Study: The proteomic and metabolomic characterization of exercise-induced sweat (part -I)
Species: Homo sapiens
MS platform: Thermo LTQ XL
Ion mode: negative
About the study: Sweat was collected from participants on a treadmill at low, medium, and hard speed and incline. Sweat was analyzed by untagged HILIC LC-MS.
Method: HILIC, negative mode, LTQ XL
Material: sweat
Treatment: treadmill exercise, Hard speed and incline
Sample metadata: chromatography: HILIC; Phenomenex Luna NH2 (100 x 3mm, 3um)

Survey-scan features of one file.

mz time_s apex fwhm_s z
190.073 114 6.3e4 4 -
247.041 115 4.9e4 7 -
186.817 116 2.7e4 2 -
129.057 116 3.7e4 1 -
128.960 116 2.4e4 4 -
146.046 119 8.4e4 4 -
128.960 120 2.7e4 4 -
257.070 121 3.9e4 5 -
186.797 122 2.9e4 1 -
129.056 123 3.3e4 6 -
145.015 123 1.5e5 4 -
105.020 126 3.5e4 3 -
186.802 127 2.8e4 1 -
128.960 127 3.1e4 2 -
129.056 128 3.4e4 5 -
105.020 128 2.4e4 2 -
137.010 129 2.3e4 2 -
247.042 131 4.4e4 21 -
129.057 133 2.5e4 4 -
257.071 135 3.5e4 8 -
128.960 135 2.8e4 6 -
124.008 137 1.6e5 5 -
247.042 138 3.8e4 5 -
176.057 139 7.1e4 3 -
186.814 139 3.1e4 2 -
257.069 139 2.9e4 5 -
186.801 141 3.1e4 4 -
128.036 142 2.7e4 2 -
137.036 143 4.0e4 9 -
100.961 144 4.4e4 13 -
128.960 144 3.8e4 3 -
186.823 144 2.4e4 3 -
146.046 147 1.6e5 3 -
257.070 148 4.4e4 15 -
129.056 148 2.7e4 6 -
128.960 149 3.7e4 9 -
247.042 150 3.8e4 7 -
129.056 151 3.3e4 3 -
199.072 154 2.9e4 3 -
186.820 154 2.4e4 2 -
186.799 156 2.8e4 2 -
128.960 157 2.5e4 1 -
137.036 157 3.4e4 7 -
167.022 158 9.4e4 6 -
247.041 158 3.9e4 2 -
128.960 159 3.2e4 2 -
257.071 161 3.3e4 3 -
247.042 162 3.7e4 2 -
137.036 164 4.4e4 5 -
186.798 166 2.4e4 2 -
193.054 168 3.1e4 2 -
128.960 168 3.2e4 7 -
129.056 170 2.7e4 4 -
128.960 170 3.1e4 1 -
247.042 171 1.4e5 5 -
249.038 171 6.4e4 4 -
102.957 171 2.7e4 2 -
193.054 172 3.3e4 4 -
257.070 172 6.5e4 4 -
128.960 172 3.0e4 1 -
137.036 174 4.7e4 5 -
166.009 177 3.0e4 3 -
164.013 177 1.2e5 12 -
279.060 177 1.1e5 6 -
196.024 177 6.5e4 8 -
340.107 178 9.1e4 7 -
257.079 178 7.0e5 5 1
128.036 178 2.3e7 5 1
174.041 178 9.0e5 5 -
134.050 178 8.5e4 5 -
133.015 180 4.1e4 14 -
100.961 180 5.4e4 8 -
175.045 180 4.3e4 6 -
137.010 181 3.5e4 1 -
196.024 185 3.7e4 1 -
128.960 186 3.3e4 3 -
247.042 186 8.9e4 6 -
249.038 186 4.1e4 5 -
257.069 186 3.4e4 2 -
193.055 187 2.6e4 2 -
129.056 191 3.8e4 1 -
193.054 193 2.9e4 2 -
129.056 194 2.8e4 4 -
137.036 195 3.1e4 3 -
193.053 195 2.2e4 1 -
128.960 195 3.2e4 6 -
137.010 198 2.0e4 1 -
137.036 199 4.0e4 3 -
186.805 199 2.9e4 2 -
128.960 200 4.0e4 3 -
186.824 202 3.1e4 1 -
186.802 203 3.5e4 2 -
129.056 203 3.0e4 4 -
137.010 203 2.6e4 2 -
247.041 204 7.8e4 10 -
249.039 204 3.5e4 4 -
257.070 204 7.2e4 11 -
137.036 205 4.2e4 6 -
128.960 207 4.0e4 5 -
193.055 207 4.9e4 11 -
154.058 207 8.4e4 7 -
129.056 207 2.7e4 4 -
186.814 209 3.2e4 3 -
128.960 211 3.2e4 3 -
129.056 212 3.0e4 3 -
100.961 213 4.2e4 14 -
154.058 213 3.4e4 3 -
186.818 216 2.8e4 2 -
129.056 216 2.7e4 1 -
193.054 219 3.1e4 4 -
137.036 224 2.5e4 3 -
118.931 228 3.4e4 7 -
298.881 229 3.4e4 2 -
380.843 230 4.3e4 5 -
172.986 232 3.7e4 9 -
186.790 232 3.6e4 1 -
212.922 233 3.2e5 24 -
296.883 233 1.4e5 20 -
215.068 233 4.9e4 2 -
298.880 234 3.3e4 2 -
128.960 235 4.1e6 27 -
130.958 235 3.2e5 26 -
214.919 235 5.2e4 22 -
380.844 235 5.0e4 4 -
380.845 237 4.3e4 5 -
129.963 238 9.7e4 23 -
172.986 240 3.6e4 4 -
118.931 242 5.0e4 17 -
172.987 243 2.8e4 1 -
380.844 244 4.2e4 5 -
298.880 244 2.5e4 2 -
118.931 252 2.9e4 6 -
106.042 253 2.4e5 2 -
186.818 254 3.0e4 2 -
274.055 257 3.5e4 5 -
129.964 263 2.4e4 2 -
186.793 265 2.5e4 2 -
129.056 267 2.8e4 4 -
196.947 269 5.0e4 3 -
113.002 273 5.0e4 3 -
157.012 273 1.2e5 7 -
113.990 274 3.4e5 21 -
316.949 274 6.7e5 19 -
520.911 274 1.4e5 16 -
186.817 275 5.1e4 2 -
112.986 275 1.6e7 22 -
180.974 275 2.2e6 21 -
248.961 275 1.4e6 20 -
384.936 275 3.5e5 18 -
249.965 276 7.6e4 17 -
102.957 276 4.4e4 10 -
113.001 277 5.2e4 2 -
452.924 278 2.7e5 17 -
112.996 278 1.0e5 9 -
114.990 278 1.2e5 20 -
181.977 282 8.8e4 16 -
112.996 282 8.7e4 6 -
102.957 283 4.5e4 2 -
186.810 284 5.5e4 4 -
186.801 286 3.9e4 2 -
112.973 288 4.1e4 3 -
112.997 288 5.6e4 1 -
186.812 291 3.9e4 1 -
520.910 292 4.5e4 3 -
186.801 292 2.8e4 1 -
112.997 294 4.7e4 4 -
112.996 297 3.8e4 1 -
112.974 297 3.3e4 2 -
129.056 298 2.8e4 1 -
129.056 301 2.6e4 3 -
102.957 302 2.2e4 2 -
128.960 303 9.9e4 36 -
186.809 305 3.8e4 2 -
128.036 313 4.1e4 2 -
129.056 313 3.1e4 3 -
186.821 313 3.2e4 4 -
128.036 319 3.1e4 3 -
186.801 320 3.0e4 3 -
129.056 324 3.0e4 6 -
248.961 324 3.7e4 4 -
186.816 328 3.2e4 4 -
186.795 328 3.3e4 3 -
118.051 329 1.6e5 10 -
123.062 329 9.0e4 9 -
257.071 329 6.5e4 6 -
193.054 330 3.9e4 3 -
113.990 333 2.8e4 1 -
248.961 333 3.2e4 10 -
186.803 335 3.6e4 3 -
128.036 336 3.9e4 8 -
121.030 339 1.9e4 1 -
129.056 340 3.5e4 3 -
186.798 342 2.9e4 2 -
248.961 343 3.6e4 4 -
257.070 347 3.5e4 1 -
108.043 348 2.6e5 4 -
231.060 348 6.6e4 5 -
129.056 348 3.1e4 11 -
104.036 348 2.1e6 5 1
172.023 348 1.7e5 5 -
